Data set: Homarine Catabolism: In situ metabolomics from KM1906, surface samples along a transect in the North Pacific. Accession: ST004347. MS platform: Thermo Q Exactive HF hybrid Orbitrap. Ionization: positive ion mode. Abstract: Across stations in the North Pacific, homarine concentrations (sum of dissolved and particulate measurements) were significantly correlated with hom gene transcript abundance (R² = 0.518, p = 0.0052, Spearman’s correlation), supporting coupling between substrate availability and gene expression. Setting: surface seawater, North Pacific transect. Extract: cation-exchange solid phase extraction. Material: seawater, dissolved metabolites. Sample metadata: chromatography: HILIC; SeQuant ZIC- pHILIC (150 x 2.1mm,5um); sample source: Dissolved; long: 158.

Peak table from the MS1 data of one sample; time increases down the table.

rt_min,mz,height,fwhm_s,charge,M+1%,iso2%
7.13,98.090,4.1e4,10,-,-,-
7.13,124.039,2.3e4,8,-,-,-
7.13,162.984,2.2e4,29,-,-,-
7.13,71.050,2.2e4,20,-,-,-
7.13,137.107,2.1e4,6,-,-,-
7.13,157.170,2.0e4,9,-,-,-
7.13,151.112,1.8e4,17,-,-,-
7.15,68.050,2.4e4,30,-,-,-
7.15,198.113,2.3e4,40,-,-,-
7.16,199.127,5.0e4,13,-,-,-
7.16,478.865,4.9e4,20,-,-,-
7.16,100.040,2.7e4,13,-,-,-
7.16,371.327,2.3e4,17,-,-,-
7.16,150.965,2.1e4,6,-,-,-
7.18,127.087,3.4e4,16,-,-,-
7.18,157.097,3.0e4,23,-,-,-
7.18,244.118,2.3e4,46,-,-,-
7.18,156.102,1.6e4,5,-,-,-
7.19,214.984,2.7e4,22,-,-,-
7.19,445.165,2.7e4,16,-,-,-
7.19,123.117,2.4e4,47,-,-,-
7.19,198.149,2.3e4,76,-,-,-
7.19,97.065,2.2e4,80,-,-,-
7.21,101.108,4.1e4,50,-,-,-
7.21,148.034,2.8e4,28,-,-,-
7.21,208.181,2.2e4,4,-,-,-
7.22,256.165,3.3e4,72,-,-,-
7.22,159.030,2.5e4,91,-,-,-
7.24,469.938,3.5e4,17,-,-,-
7.24,140.959,3.0e4,16,-,-,-
7.24,300.885,2.5e4,15,-,-,-
7.24,73.065,2.3e4,19,-,-,-
7.25,105.043,5.4e4,9,-,-,-
7.25,181.122,2.8e4,16,-,-,-
7.25,248.164,2.7e4,34,-,-,-
7.25,124.020,2.3e4,6,-,-,-
7.27,125.090,6.2e4,264,-,-,-
7.27,360.180,3.4e4,16,-,-,-
7.27,316.188,2.7e4,20,-,-,-
7.28,110.072,6.0e4,14,-,-,-
7.28,189.066,5.0e4,28,-,-,-
7.28,355.368,4.5e4,11,-,-,-
7.28,163.001,3.9e4,15,-,-,-
7.28,399.890,3.7e4,9,-,-,-
7.28,109.101,3.3e4,81,-,-,-
7.30,69.045,7.6e4,15,-,-,-
7.30,96.056,5.8e4,5,-,-,-
7.30,120.056,4.9e4,5,-,-,-
7.30,107.061,4.4e4,8,-,-,-
7.30,167.107,3.7e4,13,-,-,-
7.30,84.057,3.5e4,17,-,-,-
7.30,88.051,3.4e4,15,-,-,-
7.31,312.040,6.3e4,261,-,-,-
7.31,166.050,4.8e4,18,-,-,-
7.31,354.099,4.5e4,53,-,-,-
7.31,180.381,4.5e4,19,-,-,-
7.31,60.058,4.4e4,20,-,-,-
7.31,193.002,4.4e4,41,-,-,-
7.31,158.081,4.0e4,14,-,-,-
7.31,382.877,2.9e4,24,-,-,-
7.33,100.937,8.2e4,26,-,-,-
7.33,91.042,5.1e4,18,-,-,-
7.33,98.091,4.9e4,10,-,-,-
7.33,206.140,4.5e4,34,-,-,-
7.34,115.948,5.9e4,11,-,-,-
7.34,342.107,3.3e4,9,-,-,-
7.36,178.986,4.8e4,130,-,-,-
7.36,84.045,3.8e4,6,-,-,-
7.36,136.097,3.4e4,21,-,-,-
7.37,191.111,7.7e4,122,-,-,-
7.37,160.097,6.4e4,24,-,-,-
7.37,175.071,6.0e4,16,-,-,-
7.37,154.086,3.2e4,7,-,-,-
7.37,213.094,3.1e4,26,-,-,-
7.39,226.053,6.2e4,18,-,-,-
7.39,313.996,6.1e4,43,-,-,-
7.39,193.095,4.7e4,20,-,-,-
7.39,108.081,4.1e4,26,-,-,-
7.39,191.053,4.0e4,7,-,-,-
7.39,172.097,3.9e4,4,-,-,-
7.40,118.123,6.7e4,6,-,-,-
7.40,86.097,6.5e4,38,-,-,-
7.40,218.936,4.8e4,40,-,-,-
7.40,117.991,4.4e4,16,-,-,-
7.43,340.268,7.3e4,12,-,-,-
7.43,207.018,6.4e4,45,-,-,-
7.45,91.051,3.5e4,4,-,-,-
7.46,105.045,5.0e4,16,-,-,-
7.46,384.402,3.6e4,6,-,-,-
7.46,98.985,3.5e4,24,-,-,-
7.46,84.057,3.3e4,22,-,-,-
7.46,185.165,3.2e4,8,-,-,-
7.48,126.104,7.4e4,18,-,-,-
7.48,118.420,7.3e4,16,-,-,-
7.48,199.127,5.6e4,6,-,-,-
7.48,134.102,5.2e4,20,-,-,-
7.48,172.152,4.6e4,16,-,-,-
7.48,430.057,3.5e4,17,-,-,-
7.49,227.279,7.2e4,26,-,-,-
7.49,235.080,6.8e4,48,-,-,-
7.49,144.077,6.7e4,20,-,-,-
7.49,130.086,4.9e4,65,-,-,-
7.49,112.087,4.2e4,19,-,-,-
7.49,189.113,4.1e4,38,-,-,-
7.49,101.108,3.9e4,22,-,-,-
7.51,290.269,5.3e4,17,-,-,-
7.51,199.169,4.4e4,6,-,-,-
7.51,358.201,4.4e4,21,-,-,-
7.51,234.185,4.4e4,51,-,-,-
7.51,171.138,4.2e4,10,-,-,-
7.51,204.123,4.1e4,14,-,-,-
7.51,174.112,3.6e4,20,-,-,-
7.53,166.059,5.6e4,15,-,-,-
7.53,182.153,4.0e4,10,-,-,-
7.53,144.138,4.0e4,11,-,-,-
7.53,536.166,3.5e4,9,-,-,-
7.54,103.087,5.7e4,114,-,-,-
7.54,133.134,4.9e4,39,-,-,-
7.54,187.126,3.8e4,10,-,-,-
7.54,256.165,3.4e4,28,-,-,-
7.56,141.066,5.6e4,16,-,-,-
7.56,329.280,5.2e4,34,-,-,-
7.56,399.109,4.4e4,10,-,-,-
7.57,316.188,3.6e4,33,-,-,-
7.57,211.108,3.6e4,17,-,-,-
7.59,111.044,7.4e4,25,-,-,-
7.59,212.212,4.1e4,133,-,-,-
7.59,118.019,4.1e4,14,-,-,-
7.59,195.088,4.1e4,21,-,-,-
7.59,77.039,3.2e4,11,-,-,-
7.59,84.045,3.0e4,9,-,-,-
7.59,99.092,2.7e4,14,-,-,-
7.60,118.420,6.2e4,5,-,-,-
7.60,98.090,4.4e4,8,-,-,-
7.60,142.080,4.2e4,4,-,-,-
7.60,248.163,2.1e4,27,-,-,-
7.62,94.066,7.9e4,371,-,-,-
7.62,89.080,4.2e4,69,-,-,-
7.62,155.054,3.1e4,10,-,-,-
7.62,214.984,3.0e4,11,-,-,-
7.62,158.081,2.9e4,32,-,-,-
7.62,98.061,2.5e4,9,-,-,-
7.63,135.055,5.8e4,20,-,-,-
7.63,193.095,4.5e4,17,-,-,-
7.63,227.279,3.8e4,7,-,-,-
7.63,315.301,3.1e4,47,-,-,-
7.65,100.051,4.4e4,20,-,-,-
7.65,384.403,3.7e4,37,-,-,-
7.65,182.081,2.6e4,14,-,-,-
7.65,113.060,2.3e4,15,-,-,-
7.65,142.061,2.2e4,18,-,-,-
7.65,268.154,2.0e4,45,-,-,-
7.66,147.080,3.5e4,11,-,-,-
7.66,213.160,2.7e4,15,-,-,-
7.66,225.134,2.5e4,9,-,-,-
7.66,73.040,2.1e4,12,-,-,-
7.66,188.032,2.1e4,44,-,-,-
7.66,213.094,2.0e4,20,-,-,-
7.66,234.918,1.9e4,20,-,-,-
7.68,420.332,2.5e4,137,-,-,-
7.68,82.066,2.3e4,13,-,-,-
7.68,278.211,1.5e4,8,-,-,-
7.69,227.276,2.2e4,28,-,-,-
7.69,282.134,2.2e4,11,-,-,-
7.69,102.067,2.2e4,7,-,-,-
7.69,251.985,2.0e4,52,-,-,-
7.69,198.149,1.9e4,30,-,-,-
7.71,109.040,4.9e4,19,-,-,-
7.71,98.091,3.0e4,26,-,-,-
7.71,106.053,2.5e4,44,-,-,-
7.71,188.128,2.3e4,38,-,-,-
7.71,105.069,1.5e4,8,-,-,-
7.72,200.968,2.7e4,18,-,-,-
7.72,251.223,2.6e4,32,-,-,-
7.72,128.107,2.3e4,36,-,-,-
7.72,244.263,2.2e4,24,-,-,-
7.72,226.211,2.2e4,8,-,-,-
7.72,170.118,2.0e4,48,-,-,-
7.72,183.149,1.8e4,53,-,-,-
7.72,142.004,1.7e4,14,-,-,-
7.72,170.154,1.6e4,5,-,-,-
7.74,397.916,2.0e4,17,-,-,-
7.74,114.055,1.9e4,20,-,-,-
7.74,252.080,1.8e4,17,-,-,-
7.74,153.077,1.7e4,17,-,-,-
7.74,89.060,1.6e4,8,-,-,-
7.74,164.045,1.6e4,11,-,-,-
7.74,479.864,1.6e4,10,-,-,-
7.74,324.217,1.5e4,30,-,-,-
7.74,117.111,1.5e4,7,-,-,-
7.74,136.076,1.5e4,25,-,-,-
7.76,112.040,5.2e4,22,-,-,-
7.76,140.107,2.3e4,79,-,-,-
7.76,304.248,2.2e4,53,-,-,-
7.76,140.082,1.9e4,33,-,-,-
7.76,313.176,1.8e4,24,-,-,-
7.76,396.395,1.7e4,11,-,-,-
7.76,126.128,1.5e4,14,-,-,-
7.76,284.294,1.5e4,5,-,-,-
7.77,356.880,5.4e4,60,-,-,-
